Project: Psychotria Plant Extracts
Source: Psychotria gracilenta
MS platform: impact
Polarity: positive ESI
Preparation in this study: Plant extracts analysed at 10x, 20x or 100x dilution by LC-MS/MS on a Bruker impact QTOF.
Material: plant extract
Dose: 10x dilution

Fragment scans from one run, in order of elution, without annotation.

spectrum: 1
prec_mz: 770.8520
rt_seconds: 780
mz_values: [129.0477, 131.0860, 158.9641, 159.8162, 159.9722, 188.1747, 226.9520, 228.9581, 265.9704, 271.0417, 310.2534, 362.9290, 365.0130, 430.9179, 431.9250, 441.3111, 519.2888, 558.8130]
intensity_values: [6, 7, 32, 9, 6, 7, 100, 13, 7, 7, 7, 32, 7, 11, 6, 6, 7, 7]

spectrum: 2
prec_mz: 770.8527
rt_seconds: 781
mz_values: [158.9637, 160.9689, 173.1595, 207.0660, 213.8596, 226.9503, 228.9532, 229.0122, 231.0013, 265.9525, 316.9320, 362.9248, 430.9002, 430.9269, 520.2997, 736.4819, 750.8318, 753.2601]
intensity_values: [45, 13, 9, 11, 11, 100, 10, 9, 8, 8, 10, 27, 11, 25, 9, 9, 8, 9]

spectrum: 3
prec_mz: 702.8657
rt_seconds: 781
mz_values: [103.0535, 111.9118, 120.8682, 151.8367, 158.9652, 201.0446, 226.9518, 227.9538, 352.2999, 362.9312, 387.1496, 435.2361, 469.1775, 496.8275, 575.1623, 633.4453, 657.3907, 680.7831]
intensity_values: [8, 9, 8, 10, 27, 8, 100, 16, 9, 12, 10, 8, 8, 8, 10, 8, 8, 12]

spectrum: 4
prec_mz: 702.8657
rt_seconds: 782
mz_values: [107.0125, 129.9923, 158.9654, 159.0071, 159.0925, 226.9517, 227.2538, 227.9534, 229.0033, 263.2639, 294.9243, 362.9207, 413.9899, 421.8097, 559.4814, 596.3903, 659.7304, 672.4279]
intensity_values: [9, 9, 100, 7, 7, 97, 7, 7, 9, 9, 10, 15, 8, 8, 7, 8, 7, 10]

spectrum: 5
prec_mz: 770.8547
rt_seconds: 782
mz_values: [137.0986, 158.9647, 159.9673, 162.9336, 226.9519, 227.9576, 262.2573, 290.8985, 294.9315, 320.8643, 362.9282, 363.9302, 375.9498, 402.8167, 430.9265, 437.2087, 520.3000, 767.4862]
intensity_values: [12, 71, 17, 11, 100, 9, 9, 9, 19, 11, 28, 13, 9, 9, 18, 9, 10, 10]

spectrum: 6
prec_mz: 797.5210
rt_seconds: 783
mz_values: [127.0357, 184.8885, 185.0435, 203.0624, 226.9586, 243.0859, 251.0536, 281.1643, 425.1682, 498.3017, 519.2914, 520.2881, 521.2827, 672.4200, 760.4778, 794.6739, 795.4933, 797.5121]
intensity_values: [6, 4, 4, 4, 5, 7, 4, 4, 4, 4, 53, 15, 5, 4, 4, 4, 6, 100]

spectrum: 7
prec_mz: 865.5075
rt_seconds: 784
mz_values: [109.0565, 125.0882, 243.0831, 335.2567, 519.2925, 520.2966, 520.3914, 521.2968, 559.2847, 560.2908, 566.3431, 685.9033, 796.9037, 797.5168, 798.5195, 799.5209, 800.4858, 819.4993]
intensity_values: [4, 3, 6, 8, 56, 19, 4, 3, 12, 6, 3, 4, 5, 100, 47, 24, 4, 4]

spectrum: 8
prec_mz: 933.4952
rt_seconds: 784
mz_values: [109.0274, 117.0717, 140.8551, 177.0947, 223.0938, 243.0850, 304.2291, 509.3094, 519.2917, 520.2988, 648.4008, 797.5136, 798.4022, 798.5214, 799.5233, 800.5247, 819.4994, 820.5173]
intensity_values: [4, 4, 5, 4, 4, 4, 5, 4, 35, 12, 4, 100, 4, 63, 14, 6, 4, 4]

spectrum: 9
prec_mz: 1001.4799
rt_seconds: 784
mz_values: [137.1384, 158.9676, 226.9489, 243.0800, 259.0754, 323.1967, 374.3120, 397.2085, 519.2856, 520.2953, 559.2786, 797.5173, 798.5146, 799.5197, 800.5494, 819.4963, 819.5677, 820.5107]
intensity_values: [9, 9, 11, 13, 10, 16, 10, 14, 46, 21, 23, 100, 41, 15, 11, 30, 15, 21]

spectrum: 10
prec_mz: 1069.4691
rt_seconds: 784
mz_values: [145.1005, 147.1189, 226.9550, 259.0863, 295.0925, 299.0739, 323.1853, 439.2487, 473.3347, 519.2933, 559.2845, 797.2980, 797.5172, 798.5070, 799.5217, 800.5373, 819.5007, 820.5089]
intensity_values: [7, 7, 8, 9, 7, 9, 9, 8, 8, 35, 16, 8, 100, 24, 14, 7, 16, 13]

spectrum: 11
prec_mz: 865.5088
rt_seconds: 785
mz_values: [119.0868, 185.0475, 259.0774, 261.2191, 281.0571, 323.1916, 335.2553, 336.2633, 519.2925, 520.2985, 521.2939, 559.2792, 560.2817, 797.5181, 797.6880, 798.5219, 799.5268, 800.5327]
intensity_values: [5, 4, 3, 4, 3, 6, 7, 3, 43, 15, 4, 5, 5, 100, 3, 68, 21, 3]

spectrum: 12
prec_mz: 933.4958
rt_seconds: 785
mz_values: [103.0416, 135.1181, 173.1389, 200.1260, 243.0905, 244.0930, 325.2384, 335.2653, 497.3065, 508.5193, 519.2924, 520.2972, 559.2675, 700.5289, 729.7632, 797.5155, 798.5198, 799.5258]
intensity_values: [4, 4, 4, 5, 4, 4, 4, 5, 6, 5, 43, 13, 5, 4, 5, 100, 59, 24]

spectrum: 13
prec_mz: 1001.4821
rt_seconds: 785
mz_values: [182.0419, 203.0526, 226.9581, 236.8002, 259.0874, 281.0569, 299.0724, 373.9424, 519.2877, 519.3659, 520.3015, 559.2696, 797.5184, 798.5218, 819.4974, 820.4887, 821.4926, 821.5381]
intensity_values: [10, 9, 14, 9, 12, 9, 14, 10, 34, 9, 21, 19, 100, 33, 22, 12, 12, 11]

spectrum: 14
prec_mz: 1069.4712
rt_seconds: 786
mz_values: [121.1004, 226.9521, 282.0564, 323.2006, 335.2641, 477.9096, 519.2904, 520.2930, 521.2811, 559.2858, 611.3911, 651.4097, 783.1425, 797.5219, 798.5211, 799.5164, 819.4959, 820.5013]
intensity_values: [22, 19, 12, 12, 17, 13, 55, 21, 12, 23, 13, 12, 14, 100, 72, 44, 24, 20]

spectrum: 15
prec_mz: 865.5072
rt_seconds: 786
mz_values: [127.0418, 243.0870, 259.0824, 299.0752, 301.2164, 323.1920, 335.2585, 336.2639, 363.2612, 497.3200, 519.2944, 520.2947, 521.2946, 559.2781, 797.5179, 798.5191, 799.5240, 800.5271]
intensity_values: [4, 4, 7, 4, 3, 4, 6, 3, 3, 3, 70, 21, 4, 4, 100, 44, 18, 4]

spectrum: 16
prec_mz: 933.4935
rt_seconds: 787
mz_values: [109.0264, 185.1377, 261.2204, 323.1885, 335.2594, 336.2670, 337.2238, 401.8152, 499.5025, 519.2875, 520.3036, 559.2559, 706.5998, 771.2354, 797.5177, 798.5207, 799.5199, 903.0668]
intensity_values: [4, 5, 4, 4, 4, 5, 4, 4, 4, 38, 15, 4, 4, 4, 100, 42, 18, 4]

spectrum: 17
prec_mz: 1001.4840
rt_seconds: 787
mz_values: [107.0847, 226.9498, 243.0846, 259.0759, 281.0602, 299.0696, 323.1974, 393.9112, 519.2925, 520.2905, 559.2753, 560.3017, 797.5170, 798.5226, 799.5424, 800.5200, 819.4912, 820.5076]
intensity_values: [13, 14, 9, 11, 9, 9, 11, 8, 31, 9, 14, 9, 100, 68, 14, 9, 22, 18]

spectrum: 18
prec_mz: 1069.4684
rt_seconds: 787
mz_values: [183.0665, 185.1296, 226.9528, 259.0781, 299.0698, 323.1934, 401.8032, 456.8343, 519.2920, 520.2966, 559.2870, 560.2919, 797.5128, 798.5195, 799.5291, 819.4932, 820.4742, 820.5234]
intensity_values: [11, 11, 14, 10, 14, 12, 9, 12, 34, 35, 23, 10, 100, 52, 12, 17, 14, 15]

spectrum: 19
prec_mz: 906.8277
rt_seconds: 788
mz_values: [149.0430, 158.9607, 203.0566, 226.9512, 265.9716, 294.9373, 343.0126, 359.0609, 362.9254, 363.9387, 364.2615, 364.9189, 430.9060, 432.9401, 519.2975, 732.6595, 797.5098, 881.9426]
intensity_values: [8, 27, 8, 100, 11, 8, 8, 10, 29, 8, 8, 11, 21, 11, 8, 8, 19, 9]

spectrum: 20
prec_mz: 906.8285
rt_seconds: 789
mz_values: [112.1500, 158.9639, 159.9689, 226.9541, 227.1310, 228.9589, 283.2710, 312.2658, 318.9874, 362.9310, 425.1357, 430.9102, 469.2257, 469.9459, 797.4902, 797.5263, 798.5282, 817.9127]
intensity_values: [14, 30, 12, 100, 14, 14, 13, 16, 12, 34, 13, 34, 16, 12, 45, 23, 31, 12]

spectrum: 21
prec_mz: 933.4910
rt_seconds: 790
mz_values: [158.9596, 203.0478, 226.9550, 265.9627, 312.9520, 389.8531, 413.3790, 430.9070, 455.2339, 519.2953, 520.3008, 521.3362, 527.8411, 796.5272, 797.5239, 798.5113, 800.5316, 908.9616]
intensity_values: [11, 11, 19, 16, 11, 12, 11, 13, 11, 20, 32, 16, 11, 15, 100, 23, 11, 15]

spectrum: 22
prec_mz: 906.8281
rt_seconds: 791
mz_values: [158.9617, 188.0602, 197.9638, 226.0524, 226.8610, 226.9522, 239.0919, 246.0179, 294.9416, 359.0226, 360.9636, 362.9274, 430.9149, 457.2913, 504.2016, 509.8842, 519.2913, 902.5939]
intensity_values: [20, 9, 10, 10, 8, 100, 14, 11, 10, 9, 12, 45, 19, 10, 9, 9, 16, 11]

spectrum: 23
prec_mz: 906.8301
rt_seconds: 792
mz_values: [158.9636, 164.1503, 226.8670, 226.9517, 228.9552, 256.9643, 294.9408, 352.8944, 353.9009, 362.9264, 363.9367, 364.9320, 430.9121, 431.9023, 469.9456, 566.8864, 797.5220, 814.5687]
intensity_values: [40, 9, 11, 100, 21, 10, 24, 10, 9, 34, 11, 10, 44, 13, 10, 14, 10, 10]

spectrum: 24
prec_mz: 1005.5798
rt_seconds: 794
mz_values: [158.9646, 197.9750, 221.9685, 226.9543, 239.9282, 292.9696, 362.9294, 362.9591, 405.1291, 430.9066, 605.9014, 659.3578, 660.3635, 681.3525, 937.5920, 938.5963, 939.5862, 968.6052]
intensity_values: [10, 8, 9, 26, 8, 8, 10, 8, 8, 12, 8, 25, 11, 12, 100, 59, 9, 8]

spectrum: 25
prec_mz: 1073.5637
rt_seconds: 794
mz_values: [121.1004, 133.1082, 171.0189, 226.9518, 304.9758, 362.9272, 404.9088, 467.7092, 519.2568, 659.3625, 681.3411, 699.3648, 743.5103, 775.5079, 937.4527, 937.5859, 938.5865, 939.5911]
intensity_values: [14, 8, 8, 13, 8, 12, 8, 8, 8, 9, 13, 10, 7, 9, 7, 100, 53, 12]

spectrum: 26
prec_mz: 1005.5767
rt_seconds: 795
mz_values: [143.0748, 226.9596, 335.2656, 336.9450, 347.0969, 497.3167, 513.9515, 519.2983, 520.3013, 659.3612, 660.3559, 662.1830, 681.3449, 682.3607, 775.5364, 937.5855, 938.5870, 939.5929]
intensity_values: [4, 5, 5, 5, 6, 5, 5, 8, 4, 20, 10, 5, 30, 11, 8, 100, 78, 26]

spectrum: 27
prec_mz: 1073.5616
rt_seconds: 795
mz_values: [158.9621, 185.0459, 226.9503, 362.9271, 401.9486, 430.9239, 498.8896, 536.8699, 593.3191, 659.3574, 681.3460, 682.3510, 775.5179, 797.4836, 937.5861, 938.5904, 939.5913, 940.5905]
intensity_values: [6, 6, 11, 6, 6, 8, 9, 6, 6, 13, 18, 9, 9, 7, 100, 60, 15, 12]

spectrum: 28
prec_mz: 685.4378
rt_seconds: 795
mz_values: [158.9673, 226.9604, 304.9763, 320.2154, 322.1343, 362.9355, 465.9813, 495.4149, 524.7325, 531.0842, 620.3862, 630.5103, 633.2068, 642.4050, 648.3409, 676.2075, 683.5846, 685.4340]
intensity_values: [8, 8, 8, 9, 9, 13, 14, 10, 9, 12, 10, 10, 11, 11, 9, 8, 10, 100]

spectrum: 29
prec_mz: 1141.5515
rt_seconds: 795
mz_values: [158.9673, 174.9393, 226.9512, 294.9489, 403.1293, 519.2861, 552.8179, 634.8807, 659.3569, 681.3398, 682.3583, 683.3425, 699.3644, 927.8171, 937.5816, 938.5923, 939.5974, 961.5850]
intensity_values: [27, 11, 30, 11, 15, 13, 12, 13, 15, 17, 16, 24, 16, 12, 100, 57, 21, 17]

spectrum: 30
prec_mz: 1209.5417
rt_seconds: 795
mz_values: [226.9498, 362.9340, 425.1020, 432.9070, 498.9002, 600.8913, 659.3710, 660.8316, 681.3353, 682.3416, 722.3342, 838.8677, 937.2193, 937.3533, 937.5889, 938.5881, 939.5947, 959.6004]
intensity_values: [23, 17, 9, 9, 15, 11, 20, 9, 17, 9, 9, 10, 10, 11, 100, 44, 13, 14]

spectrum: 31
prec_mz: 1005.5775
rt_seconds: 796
mz_values: [226.9521, 347.0899, 405.1330, 422.1356, 423.1772, 430.9181, 519.2868, 659.3572, 681.3430, 682.3474, 699.3530, 775.5342, 776.5464, 777.5395, 937.5872, 938.5887, 939.5863, 940.5995]
intensity_values: [8, 3, 4, 4, 4, 5, 3, 11, 11, 8, 6, 7, 5, 4, 100, 55, 24, 7]

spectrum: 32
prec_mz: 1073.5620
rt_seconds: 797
mz_values: [226.9545, 265.9648, 294.9357, 336.9243, 349.1031, 362.9264, 398.1975, 470.0029, 498.9016, 566.8795, 660.3633, 680.4167, 681.3469, 699.3289, 775.5324, 937.5838, 938.5837, 939.5925]
intensity_values: [15, 9, 12, 8, 10, 12, 9, 9, 9, 8, 9, 8, 28, 11, 11, 100, 49, 18]

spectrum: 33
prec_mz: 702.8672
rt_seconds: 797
mz_values: [143.9332, 158.9670, 159.9627, 201.7712, 226.9528, 227.9540, 228.9625, 258.0080, 294.9460, 320.8794, 336.9357, 363.9198, 461.3103, 575.0862, 635.3925, 646.1689, 669.9753, 700.5563]
intensity_values: [8, 33, 13, 10, 100, 9, 8, 11, 9, 9, 10, 7, 7, 13, 10, 8, 7, 8]

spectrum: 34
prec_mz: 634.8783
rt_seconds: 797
mz_values: [129.0481, 158.9621, 159.9702, 160.9711, 168.9796, 204.9955, 226.9510, 234.9483, 255.2501, 362.9352, 365.2157, 424.3039, 430.9135, 472.5304, 598.3669, 601.8578, 632.3276, 633.3591]
intensity_values: [7, 47, 6, 7, 7, 8, 100, 6, 8, 8, 10, 8, 9, 7, 8, 7, 7, 9]

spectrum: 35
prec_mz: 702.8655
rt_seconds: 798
mz_values: [110.9017, 117.8743, 158.8745, 158.9635, 226.9510, 227.9535, 240.9593, 294.9458, 295.9379, 296.9797, 307.2257, 362.9312, 430.9146, 431.9137, 537.5110, 612.4257, 616.7281, 700.8246]
intensity_values: [10, 8, 9, 72, 100, 9, 9, 7, 7, 10, 7, 14, 8, 12, 8, 11, 8, 11]

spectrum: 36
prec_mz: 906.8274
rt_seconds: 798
mz_values: [129.9858, 158.8519, 158.9638, 185.1082, 226.9541, 227.9569, 288.9235, 294.9405, 295.9345, 328.8994, 362.9267, 401.9433, 429.0932, 430.8637, 430.9133, 492.1068, 575.1354, 742.4156]
intensity_values: [9, 13, 23, 9, 100, 24, 9, 17, 9, 9, 57, 10, 10, 9, 17, 9, 10, 12]

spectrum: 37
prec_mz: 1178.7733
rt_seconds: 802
mz_values: [174.9348, 226.9514, 291.9248, 294.9397, 362.3680, 362.9120, 362.9375, 362.9744, 430.8012, 430.9140, 431.9232, 435.8931, 498.8919, 566.8901, 640.2117, 702.8646, 840.9200, 934.8006]
intensity_values: [12, 100, 12, 12, 13, 29, 16, 12, 16, 40, 12, 13, 22, 27, 12, 25, 12, 16]

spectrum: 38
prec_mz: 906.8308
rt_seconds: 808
mz_values: [103.0153, 129.9927, 132.9866, 158.9620, 226.9519, 227.9576, 286.9980, 294.9388, 295.9341, 356.0697, 362.9253, 429.0957, 430.9102, 498.9083, 540.8655, 775.4862, 871.2877, 903.4916]
intensity_values: [11, 10, 10, 17, 100, 22, 10, 9, 10, 9, 33, 9, 24, 16, 9, 10, 9, 9]

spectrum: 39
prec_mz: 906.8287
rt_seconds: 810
mz_values: [158.9640, 226.9515, 252.8641, 265.9573, 267.0983, 282.0597, 294.9402, 299.0524, 362.0498, 362.9220, 389.0990, 430.9173, 498.8949, 527.2286, 634.8660, 719.5408, 795.0283, 821.5026]
intensity_values: [18, 100, 8, 7, 8, 8, 14, 7, 9, 34, 7, 33, 13, 9, 8, 7, 7, 7]

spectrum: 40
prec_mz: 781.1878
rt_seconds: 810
mz_values: [122.0946, 143.0722, 165.0543, 176.0289, 225.0302, 240.0885, 243.9433, 259.1533, 262.2221, 265.9698, 273.2187, 329.2599, 362.9402, 443.2788, 522.2135, 540.3610, 766.4066, 781.1879]
intensity_values: [7, 7, 8, 6, 7, 6, 7, 7, 7, 10, 6, 6, 6, 6, 6, 6, 7, 100]

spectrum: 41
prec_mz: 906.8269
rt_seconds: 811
mz_values: [158.8993, 158.9646, 221.0887, 226.9512, 355.0627, 362.9268, 364.9260, 430.9149, 431.9254, 498.8930, 519.2817, 521.3187, 522.2226, 747.4937, 799.5358, 800.5394, 872.6155, 880.3462]
intensity_values: [10, 27, 12, 100, 11, 34, 16, 33, 11, 28, 18, 11, 11, 10, 12, 27, 10, 11]

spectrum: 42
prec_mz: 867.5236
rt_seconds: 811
mz_values: [95.0877, 97.0227, 161.1350, 203.0535, 226.9520, 243.0878, 299.0757, 323.1992, 338.2918, 505.3867, 519.2935, 520.2902, 521.3056, 561.3016, 562.3024, 799.5346, 800.5355, 801.5342]
intensity_values: [7, 7, 7, 8, 19, 7, 10, 9, 9, 7, 31, 10, 56, 8, 8, 100, 75, 27]

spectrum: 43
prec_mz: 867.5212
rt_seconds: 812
mz_values: [226.9540, 259.0747, 261.2239, 299.0712, 336.2522, 484.8480, 519.2939, 520.2886, 521.3085, 522.3073, 560.2875, 588.5283, 799.4224, 799.5325, 800.5345, 801.5346, 802.5380, 821.5125]
intensity_values: [7, 9, 6, 5, 7, 5, 16, 17, 10, 10, 6, 5, 5, 100, 65, 17, 5, 6]

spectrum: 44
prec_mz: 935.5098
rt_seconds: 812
mz_values: [134.0997, 158.9622, 226.9498, 243.0805, 337.2738, 392.1197, 426.4662, 447.9296, 519.2913, 520.3028, 521.3027, 546.1315, 786.9451, 799.5339, 800.5367, 801.5300, 802.5442, 882.4376]
intensity_values: [8, 8, 12, 8, 8, 8, 10, 9, 21, 14, 24, 8, 8, 100, 44, 45, 11, 8]

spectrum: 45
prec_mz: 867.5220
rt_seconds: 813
mz_values: [113.0961, 121.1070, 158.9633, 226.9502, 255.0585, 265.9584, 362.9309, 519.2960, 520.2925, 521.3049, 522.3084, 559.2714, 560.2817, 799.5297, 800.5326, 801.5353, 843.8300, 865.5970]
intensity_values: [11, 11, 16, 11, 12, 25, 19, 21, 22, 37, 19, 16, 14, 100, 41, 31, 12, 13]

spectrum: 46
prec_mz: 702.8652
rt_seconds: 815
mz_values: [154.1953, 158.9665, 159.1451, 224.9792, 226.9515, 227.9586, 229.8926, 294.9363, 332.2530, 362.9176, 364.9256, 371.2258, 522.3449, 619.0667, 669.9579, 683.3043, 699.4810, 699.9749]
intensity_values: [8, 38, 8, 6, 100, 8, 6, 17, 6, 10, 7, 7, 6, 7, 6, 7, 7, 7]

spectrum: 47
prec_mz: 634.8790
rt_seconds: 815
mz_values: [112.0951, 158.9662, 159.9697, 197.9720, 211.1673, 226.9509, 227.9515, 230.9198, 282.2933, 311.2990, 321.1519, 362.9268, 389.2437, 430.9246, 456.8569, 476.8696, 598.3943, 632.4651]
intensity_values: [9, 50, 11, 10, 11, 100, 15, 7, 10, 7, 9, 10, 7, 14, 7, 10, 9, 7]

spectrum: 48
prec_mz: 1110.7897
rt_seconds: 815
mz_values: [158.9626, 226.9523, 234.8957, 238.9978, 315.8843, 362.9251, 401.9129, 402.9764, 420.8961, 430.9122, 469.3689, 469.9261, 566.8900, 592.8279, 634.8906, 699.2800, 838.8655, 1059.8668]
intensity_values: [23, 100, 14, 14, 15, 30, 13, 15, 15, 36, 18, 16, 25, 17, 22, 16, 17, 13]

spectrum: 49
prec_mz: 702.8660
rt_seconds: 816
mz_values: [129.9810, 150.9089, 158.9658, 159.9800, 226.9534, 227.9581, 288.8994, 361.0166, 364.9374, 383.2245, 495.1129, 498.9554, 660.8970, 666.2136, 670.4739, 699.4913, 699.9967, 700.4517]
intensity_values: [9, 10, 74, 11, 100, 11, 13, 10, 8, 9, 9, 14, 8, 14, 9, 12, 8, 9]

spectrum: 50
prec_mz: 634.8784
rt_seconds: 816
mz_values: [138.1096, 158.9643, 159.9749, 199.0912, 226.8401, 226.9527, 228.9538, 237.7751, 243.9247, 283.2676, 362.9238, 405.2494, 430.9416, 463.7106, 596.6727, 600.4074, 632.4498, 633.3311]
intensity_values: [9, 65, 8, 8, 8, 100, 6, 8, 6, 8, 13, 6, 6, 7, 8, 6, 7, 6]

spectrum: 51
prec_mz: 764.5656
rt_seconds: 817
mz_values: [123.1149, 158.9618, 185.0321, 216.9211, 226.9478, 230.1464, 247.9886, 299.1267, 352.9058, 442.1775, 482.3082, 484.3092, 647.6204, 680.9087, 741.4767, 762.5051, 763.0217, 764.5645]
intensity_values: [7, 7, 6, 6, 20, 6, 7, 5, 6, 6, 7, 6, 6, 6, 7, 6, 5, 100]

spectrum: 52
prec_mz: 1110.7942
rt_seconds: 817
mz_values: [111.0546, 135.0048, 162.9769, 198.9564, 212.0534, 224.9795, 226.9501, 294.0536, 294.9383, 360.8994, 362.9268, 363.9316, 430.9168, 437.1839, 451.1241, 498.8925, 566.8863, 634.8712]
intensity_values: [12, 12, 12, 12, 14, 11, 100, 13, 13, 11, 62, 16, 83, 11, 11, 20, 21, 26]

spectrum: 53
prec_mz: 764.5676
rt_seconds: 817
mz_values: [158.9657, 161.0236, 185.0389, 203.0520, 215.0166, 218.9174, 226.9467, 294.9415, 301.2089, 348.2792, 351.2993, 379.9076, 418.3339, 482.3110, 507.3654, 682.0974, 747.5468, 764.5588]
intensity_values: [12, 6, 9, 11, 7, 9, 19, 7, 10, 12, 6, 6, 7, 14, 7, 8, 6, 100]

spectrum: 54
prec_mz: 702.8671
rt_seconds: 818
mz_values: [106.0757, 149.9396, 154.9549, 158.9651, 193.1653, 195.0591, 199.1638, 226.9512, 227.9529, 294.9380, 337.0916, 362.9283, 573.5214, 672.5201, 680.4662, 681.5101, 685.3812, 699.4828]
intensity_values: [8, 6, 6, 35, 5, 6, 6, 100, 10, 7, 5, 10, 6, 7, 6, 9, 8, 7]

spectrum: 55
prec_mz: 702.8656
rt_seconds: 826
mz_values: [153.0459, 158.9649, 218.9248, 226.9519, 227.9530, 228.9573, 243.9433, 281.7254, 294.9378, 362.9293, 369.2042, 677.4852, 682.4155, 698.9874, 699.3489, 699.4879, 700.2282, 701.2609]
intensity_values: [9, 58, 8, 100, 13, 8, 8, 11, 19, 17, 8, 10, 8, 10, 11, 16, 8, 10]

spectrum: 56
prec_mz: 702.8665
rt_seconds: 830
mz_values: [113.9508, 158.9642, 159.9723, 160.9733, 169.8288, 194.9957, 203.8284, 213.9792, 226.8820, 226.9523, 228.9470, 306.0050, 362.9254, 371.1494, 423.2171, 642.9738, 666.4701, 699.9968]
intensity_values: [9, 27, 11, 8, 7, 8, 6, 7, 7, 100, 7, 8, 9, 6, 7, 7, 7, 7]

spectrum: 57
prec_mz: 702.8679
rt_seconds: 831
mz_values: [141.9102, 158.9649, 189.0984, 205.9932, 226.9520, 227.9487, 294.9355, 362.9243, 373.3182, 430.1560, 432.9265, 498.8698, 529.3728, 569.4579, 666.4792, 699.4682, 700.5142, 701.3512]
intensity_values: [5, 36, 6, 7, 100, 7, 20, 6, 5, 6, 6, 5, 6, 7, 7, 5, 6, 10]

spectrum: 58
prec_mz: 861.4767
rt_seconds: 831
mz_values: [158.9617, 200.9485, 226.9469, 270.9884, 281.8217, 283.8937, 288.9969, 301.2141, 323.2001, 329.0254, 509.5148, 583.2501, 584.2574, 605.2394, 606.2337, 705.8311, 859.1379, 861.4795]
intensity_values: [15, 13, 22, 15, 12, 11, 11, 22, 14, 15, 11, 26, 20, 45, 28, 12, 16, 100]

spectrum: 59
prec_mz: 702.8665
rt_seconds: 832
mz_values: [104.0581, 104.9126, 142.9578, 158.9648, 159.9672, 176.9806, 195.1121, 213.0078, 226.9510, 241.9576, 343.1923, 362.9284, 363.9149, 364.9484, 431.9084, 662.0890, 699.4747, 701.0916]
intensity_values: [8, 9, 8, 41, 8, 9, 11, 8, 100, 8, 8, 11, 9, 8, 8, 9, 11, 8]

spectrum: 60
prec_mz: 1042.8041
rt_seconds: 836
mz_values: [129.9855, 158.9652, 195.0287, 226.9515, 227.9552, 294.9430, 301.1954, 319.9048, 362.9231, 430.9105, 472.9099, 498.9029, 500.2896, 566.8865, 664.4727, 680.1138, 702.8658, 970.5195]
intensity_values: [12, 23, 9, 100, 17, 10, 10, 12, 41, 53, 9, 17, 10, 17, 10, 10, 12, 10]

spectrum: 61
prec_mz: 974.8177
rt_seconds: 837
mz_values: [106.0204, 134.0581, 154.1187, 158.9654, 226.9499, 294.9279, 336.9237, 362.9286, 425.0407, 430.9183, 443.9452, 469.9409, 498.8983, 566.9023, 634.8766, 702.8443, 720.8162, 837.6148]
intensity_values: [8, 7, 7, 22, 100, 7, 7, 31, 9, 48, 7, 9, 16, 9, 10, 8, 7, 8]

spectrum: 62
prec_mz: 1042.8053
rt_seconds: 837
mz_values: [134.9999, 158.9647, 161.0186, 195.0981, 226.9512, 228.9701, 294.9420, 338.2694, 362.9250, 391.9087, 430.9140, 431.0195, 469.9372, 491.9155, 497.1337, 498.8987, 529.8862, 566.8818]
intensity_values: [8, 17, 9, 8, 100, 9, 13, 8, 42, 10, 54, 13, 10, 9, 10, 23, 8, 11]

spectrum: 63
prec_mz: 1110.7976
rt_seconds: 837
mz_values: [121.1002, 197.9759, 226.9511, 294.9422, 354.9010, 362.9242, 389.2397, 401.9342, 416.2483, 430.9142, 431.9076, 461.8390, 498.8877, 498.9168, 500.9083, 634.8704, 770.8418, 977.7806]
intensity_values: [7, 8, 100, 7, 8, 41, 8, 7, 7, 21, 9, 8, 14, 16, 10, 7, 7, 8]

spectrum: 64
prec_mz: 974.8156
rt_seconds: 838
mz_values: [99.9856, 153.9854, 158.8240, 158.9641, 226.9517, 228.9402, 273.2515, 294.9427, 299.0647, 332.7468, 362.9260, 430.9155, 431.9256, 490.8660, 498.8967, 566.9033, 770.8592, 937.6257]
intensity_values: [10, 11, 8, 20, 100, 10, 8, 30, 10, 8, 39, 70, 13, 9, 36, 11, 9, 11]

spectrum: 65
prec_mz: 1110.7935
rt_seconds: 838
mz_values: [158.9656, 226.9515, 227.9583, 265.9739, 294.9248, 325.2202, 362.9284, 430.9150, 431.9142, 498.8962, 499.9160, 566.8915, 567.9022, 568.8965, 634.8792, 635.8743, 702.8420, 829.7772]
intensity_values: [15, 100, 9, 15, 8, 9, 46, 32, 13, 17, 9, 12, 8, 11, 14, 8, 16, 8]

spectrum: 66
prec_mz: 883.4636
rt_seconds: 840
mz_values: [158.9619, 197.9749, 200.9516, 201.9516, 206.9945, 226.9546, 323.1923, 331.2199, 378.9117, 465.2415, 492.9051, 605.2414, 606.2330, 816.6374, 880.2982, 880.9420, 881.7160, 883.4640]
intensity_values: [16, 10, 11, 15, 13, 59, 13, 13, 13, 12, 10, 74, 20, 13, 10, 11, 16, 100]
